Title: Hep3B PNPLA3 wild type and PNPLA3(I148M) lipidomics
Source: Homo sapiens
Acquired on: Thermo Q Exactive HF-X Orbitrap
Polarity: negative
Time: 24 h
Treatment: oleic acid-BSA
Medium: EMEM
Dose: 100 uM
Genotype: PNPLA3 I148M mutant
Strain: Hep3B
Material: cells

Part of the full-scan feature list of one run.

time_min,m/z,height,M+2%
14.24,816.613,1.5e5,-
14.24,527.467,9.7e4,-
14.24,1464.893,9.0e4,53
14.24,1557.165,4.6e4,-
14.24,510.497,4.1e4,-
14.26,866.630,1.6e5,-
14.26,1036.570,1.3e5,-
14.27,1196.789,2.4e5,29
14.27,847.604,1.8e5,-
14.27,871.616,1.6e5,-
14.27,1030.554,1.1e5,-
14.27,934.654,9.9e4,-
14.27,1104.556,8.4e4,-
14.27,991.657,5.4e4,-
14.27,590.552,5.2e4,-
14.27,285.909,4.2e4,-
14.29,826.640,1.8e5,-
14.29,946.587,1.2e5,-
14.29,1098.540,7.3e4,-
14.29,1367.839,6.6e4,-
14.29,948.518,6.5e4,-
14.29,870.603,4.6e4,-
14.30,1688.201,5.1e4,-
14.30,208.403,4.9e4,-
14.30,985.563,3.7e4,-
14.32,849.599,1.4e5,-
14.32,214.374,1.4e5,-
14.32,916.569,1.2e5,-
14.32,783.574,8.9e4,-
14.32,1037.575,5.4e4,-
14.33,962.566,2.8e5,-
14.33,888.574,1.6e5,-
14.33,833.045,1.2e5,-
14.33,236.105,6.0e4,-
14.35,1620.216,2.4e5,50
14.35,832.515,2.3e5,-
14.35,875.580,2.0e5,-
14.35,965.642,1.3e5,-
14.35,942.573,1.1e5,-
14.35,673.481,9.5e4,-
14.35,523.510,5.8e4,-
14.35,297.162,5.0e4,-
14.36,786.527,2.2e5,-
14.36,1594.197,1.1e5,-
14.36,1262.818,8.8e4,-
14.38,800.626,2.5e5,-
14.38,994.598,2.0e5,-
14.38,988.581,1.8e5,-
14.38,688.588,9.9e4,-
14.38,848.595,9.7e4,-
14.38,936.551,8.2e4,-
14.38,239.092,4.4e4,-
14.39,726.646,2.6e5,-
14.39,1646.232,2.1e5,69
14.39,770.962,1.6e5,-
14.39,832.533,1.5e5,-
14.39,486.996,7.2e4,-
14.41,900.529,3.3e5,-
14.41,906.546,2.7e5,-
14.41,1542.147,2.3e5,-
14.41,884.560,1.7e5,-
14.41,854.533,1.2e5,-
14.41,1581.232,9.1e4,-
14.41,208.152,8.5e4,-
14.42,1584.196,3.2e5,49
14.42,795.638,3.0e5,-
14.42,770.164,1.4e5,-
14.42,1672.247,1.1e5,-
14.43,776.842,1.4e5,-
14.43,833.563,1.3e5,-
14.43,1538.114,1.3e5,-
14.43,764.377,1.3e5,-
14.43,839.655,1.2e5,-
14.43,866.002,9.9e4,-
14.45,302.831,8.3e4,-
14.45,214.656,7.1e4,-
14.47,738.673,1.7e5,-
14.47,750.509,1.5e5,-
14.47,796.567,1.1e5,-
14.47,832.171,1.1e5,-
14.47,294.179,7.3e4,-
14.48,744.183,2.8e5,-
14.48,828.517,2.2e5,-
14.48,1507.150,1.5e5,-
14.48,1555.215,1.5e5,-
14.48,1600.152,1.4e5,-
14.48,481.332,1.4e5,-
14.48,1626.166,1.1e5,-
14.48,1007.897,8.9e4,-
14.48,819.593,8.4e4,-
14.49,739.664,9.1e4,-
14.49,1138.747,8.8e4,-
14.49,751.526,8.5e4,-
14.49,807.559,7.9e4,-
14.51,214.376,2.6e5,-
14.51,1512.098,1.9e5,-
14.51,612.559,1.2e5,-
14.51,802.515,8.3e4,-
14.51,910.581,7.0e4,-
14.52,858.546,3.0e5,-
14.52,917.614,2.5e5,-
14.52,776.558,2.4e5,-
14.52,1449.845,2.0e5,-
14.52,942.500,1.3e5,-
14.54,1336.855,1.1e5,-
14.54,898.580,7.0e4,-
14.54,297.162,6.2e4,-
14.55,794.633,3.4e5,-
14.55,888.574,2.2e5,-
14.55,916.571,1.1e5,-
14.55,511.473,9.5e4,-
14.55,236.105,9.3e4,-
14.55,875.581,7.9e4,-
14.55,1050.679,7.0e4,-
14.57,762.595,2.0e5,-
14.57,694.600,1.8e5,-
14.57,790.560,1.3e5,-
14.58,778.637,8.6e4,-
14.58,942.579,7.0e4,-
14.58,715.613,6.3e4,-
14.58,1097.861,6.0e4,-
14.58,803.564,5.6e4,-
14.58,900.538,4.9e4,-
14.60,832.683,9.2e4,-
14.60,946.587,8.2e4,-
14.60,829.598,6.9e4,-
14.60,1056.568,5.7e4,-
14.60,991.635,5.2e4,-
14.61,212.979,3.1e5,-
14.61,890.592,1.1e5,-
14.61,972.603,6.6e4,-
14.61,872.565,6.1e4,-
14.61,970.590,6.1e4,-
14.63,868.607,9.1e4,-
14.63,819.593,7.4e4,-
14.63,736.584,6.1e4,-
14.63,914.590,5.4e4,-
14.63,832.179,5.3e4,-
14.63,984.558,4.6e4,-
14.63,762.529,4.1e4,-
14.63,907.548,4.1e4,-
14.64,688.589,1.2e5,-
14.64,1036.571,1.0e5,-
14.64,756.577,9.9e4,-
14.64,995.601,8.8e4,-
14.64,1062.584,7.9e4,-
14.64,786.530,7.3e4,-
14.64,840.616,5.4e4,-
14.64,800.612,4.2e4,-
14.66,1452.895,1.1e5,42
14.66,767.544,4.9e4,-
14.66,599.529,4.2e4,-
14.67,769.622,9.8e4,-
14.67,965.620,5.2e4,-
14.67,932.561,5.1e4,-
14.67,1104.557,4.9e4,-
14.67,834.527,4.4e4,-
14.67,1166.528,3.9e4,-
14.69,764.558,1.0e5,-
14.69,1030.553,7.4e4,-
14.69,810.529,6.7e4,-
14.69,1098.540,6.5e4,-
14.69,750.587,4.3e4,-
14.70,673.482,9.3e4,-
14.70,811.582,8.9e4,-
14.70,776.602,8.0e4,-
14.70,708.615,7.1e4,-
14.70,699.497,4.8e4,-
14.70,682.599,4.6e4,-
14.70,581.138,4.2e4,-
14.70,1178.779,4.2e4,-
14.70,239.129,4.1e4,-
14.72,826.642,2.6e5,16
14.72,862.559,2.4e5,-
14.72,897.632,2.1e5,17
14.72,864.574,1.6e5,-
14.72,1164.763,1.4e5,-
14.72,852.658,1.1e5,-
14.72,892.606,8.9e4,-
14.72,930.547,6.4e4,-
14.72,650.573,4.4e4,-
14.72,942.568,3.6e4,-
14.72,770.633,3.6e4,-
14.73,668.584,4.6e4,-
14.75,1423.828,1.3e5,31
14.75,1397.853,6.5e4,-
14.75,894.627,5.2e4,-
14.76,832.533,3.7e4,-
14.78,1508.920,9.5e4,-
14.78,1309.837,5.5e4,-
14.78,796.638,5.1e4,-
14.78,1407.873,4.9e4,-
14.78,828.578,3.7e4,-
14.79,1249.816,2.5e5,38
14.79,882.624,1.2e5,-
14.81,624.557,1.3e5,-
14.81,732.555,1.2e5,-
14.82,884.639,2.8e5,-
14.82,1305.842,1.3e5,37
14.82,692.545,1.3e5,-
14.82,680.546,8.4e4,-
14.84,612.558,7.4e4,-
14.85,876.625,9.6e4,31
14.85,300.097,9.5e4,-
14.87,1032.721,2.2e5,25
14.87,886.646,5.1e4,-
14.87,986.717,3.7e4,-
14.90,359.071,4.0e4,-
14.90,1044.857,3.9e4,-
14.91,1219.805,1.5e5,31
14.93,230.931,4.8e4,-
14.93,750.586,3.8e4,-
14.93,1450.727,3.7e4,-
14.94,1314.752,2.0e5,29
14.94,676.589,1.6e5,-
14.94,407.169,9.9e4,-
14.94,216.879,8.7e4,-
14.94,1173.801,8.0e4,-
14.94,204.940,7.6e4,-
14.94,224.880,7.3e4,-
14.94,1262.737,7.2e4,39
14.94,829.602,5.5e4,-
14.94,234.929,5.5e4,-
14.94,828.588,5.2e4,-
14.94,839.618,4.4e4,-
14.94,753.577,4.3e4,-
14.94,1330.723,4.0e4,-
14.96,1132.771,3.0e5,28
14.96,1095.854,2.3e5,-
14.96,649.514,1.3e5,-
14.96,220.877,1.0e5,-
14.96,657.475,9.3e4,-
14.96,219.878,8.4e4,-
14.96,866.590,7.6e4,-
14.96,1382.741,7.4e4,-
14.96,685.506,6.2e4,-
14.96,1308.736,5.8e4,-
14.96,221.879,5.3e4,-
14.96,218.878,5.0e4,-
14.96,1236.737,3.8e4,-
14.97,777.635,2.0e5,-
14.97,1168.752,1.5e5,59
14.97,222.878,1.3e5,-
14.97,875.687,9.5e4,-
14.97,1195.771,6.4e4,-
14.97,1075.885,5.8e4,-
14.97,812.586,5.4e4,-
14.97,595.326,5.3e4,-
14.97,821.613,4.5e4,-
14.97,1376.722,3.8e4,-
14.99,805.644,1.7e5,-
14.99,232.931,5.1e4,-
15.00,1038.678,8.9e4,-
15.00,629.444,5.0e4,-
15.00,782.572,4.5e4,-
15.00,430.069,4.0e4,-
15.00,314.112,4.0e4,-
15.04,872.684,2.6e5,15
15.04,840.658,2.1e5,16
15.04,859.588,1.1e5,-
15.04,774.587,8.9e4,-
15.04,866.631,8.0e4,-
15.05,838.559,1.7e5,19
15.05,806.648,7.9e4,-
15.05,906.546,6.1e4,-
15.05,706.600,5.7e4,-
15.05,1193.790,4.8e4,-
15.05,1550.890,4.0e4,-
15.05,940.671,3.9e4,-
15.05,275.076,3.9e4,-
15.08,911.649,1.8e5,17
15.08,1449.845,7.7e4,53
15.08,1161.736,4.2e4,-
15.10,783.638,8.9e4,-
15.10,870.564,8.3e4,-
15.10,1492.927,6.7e4,-
15.11,751.516,7.6e4,-
15.11,979.636,5.3e4,-
15.13,794.615,1.1e5,-
15.13,1347.812,7.3e4,-
15.14,726.626,1.4e5,18
15.14,1194.776,1.3e5,56
15.14,650.573,8.8e4,-
15.14,890.589,6.1e4,-
15.14,786.594,5.3e4,-
15.14,680.620,5.0e4,-
15.14,1271.767,4.9e4,-
15.16,681.618,4.0e4,-
15.17,1220.750,3.0e5,30
15.17,473.283,1.4e5,-
15.17,613.505,1.3e5,-
15.17,1234.042,1.0e5,-
15.17,629.492,9.3e4,-
15.17,248.885,8.1e4,-
15.17,1288.738,7.7e4,-
15.17,1142.733,6.5e4,-
15.17,692.585,6.0e4,-
15.17,409.312,4.8e4,-
15.17,309.171,4.3e4,-
15.17,312.172,4.3e4,-
15.17,707.508,3.9e4,-
15.19,683.529,3.1e5,9
15.19,425.400,2.1e5,-
15.19,1106.756,1.4e5,-
15.19,1204.794,1.3e5,31
15.19,249.034,9.5e4,-
15.19,508.876,6.4e4,-
15.19,910.655,6.1e4,-
15.19,465.431,5.8e4,-
15.19,739.555,5.3e4,-
15.19,525.471,4.7e4,-
15.19,257.212,4.0e4,-
15.19,220.147,3.9e4,-
15.19,566.560,3.6e4,-
15.20,439.416,2.7e5,-
15.20,709.647,2.5e5,-
15.20,395.389,2.2e5,-
15.20,581.527,2.0e5,-
15.20,1260.058,1.8e5,-
15.20,785.591,1.7e5,-
15.20,294.952,1.6e5,-
15.20,537.525,1.5e5,-
15.20,236.105,1.4e5,-
15.20,411.384,1.4e5,-
15.20,1289.846,1.1e5,52
15.20,551.541,1.0e5,-
15.20,204.970,9.7e4,-
15.20,239.092,9.1e4,-
15.20,299.259,7.9e4,-
15.20,214.371,7.4e4,-
15.20,255.233,7.0e4,-
15.20,313.239,7.0e4,-
15.20,539.505,7.0e4,-
15.20,271.228,7.0e4,-
15.20,761.607,6.8e4,-
15.20,311.223,6.4e4,-
15.20,285.909,6.3e4,-
15.20,238.932,6.3e4,-
15.20,420.906,6.0e4,-
15.20,285.207,5.8e4,-
15.20,852.575,5.8e4,-
15.20,210.884,5.8e4,-
15.20,315.254,5.6e4,-
15.20,329.233,5.4e4,-
15.20,250.109,5.3e4,-
15.20,267.010,5.2e4,-
15.20,283.192,5.1e4,-
15.20,488.894,5.1e4,-
15.20,317.951,5.1e4,-
15.20,618.852,5.0e4,-
15.20,269.212,4.8e4,-
15.20,247.820,4.7e4,-
15.20,212.882,4.7e4,-
15.20,732.555,4.4e4,-
15.20,650.869,4.4e4,-
15.20,521.494,4.1e4,-
15.20,1030.878,3.9e4,-
15.20,771.398,3.9e4,-
15.20,229.181,3.8e4,-
15.20,374.907,3.8e4,-
15.20,239.903,3.8e4,-
15.20,466.900,3.7e4,-
15.20,472.918,3.7e4,-
15.22,232.986,3.2e5,-
15.22,509.494,3.2e5,-
15.22,481.332,3.0e5,-
15.22,655.508,2.7e5,38
15.22,701.584,2.4e5,-
15.22,523.510,2.1e5,-
15.22,325.184,1.6e5,-
15.22,368.962,1.5e5,-
15.22,682.529,1.5e5,-
15.22,708.547,1.3e5,-
15.22,277.144,1.2e5,-
15.22,397.369,1.2e5,-
15.22,300.974,1.0e5,-
15.22,203.060,9.7e4,-
15.22,483.442,9.7e4,-
15.22,440.889,8.1e4,-
15.22,666.511,7.9e4,-
15.22,715.552,7.8e4,-
15.22,846.670,7.7e4,-
15.22,336.942,7.6e4,-
15.22,404.929,7.5e4,-
15.22,588.898,7.5e4,-
15.22,757.647,6.6e4,-
15.22,579.573,6.5e4,-
15.22,1007.898,6.4e4,-
15.22,274.977,6.2e4,-
15.22,727.600,6.1e4,-
15.22,493.463,5.5e4,-
15.22,479.447,5.1e4,-
15.22,728.601,5.1e4,-
15.22,242.176,4.9e4,-
15.22,706.600,4.8e4,-
15.22,414.890,4.8e4,-
15.22,593.589,4.7e4,-
15.22,536.884,4.7e4,-
15.22,298.957,4.7e4,-
15.22,832.653,4.6e4,-
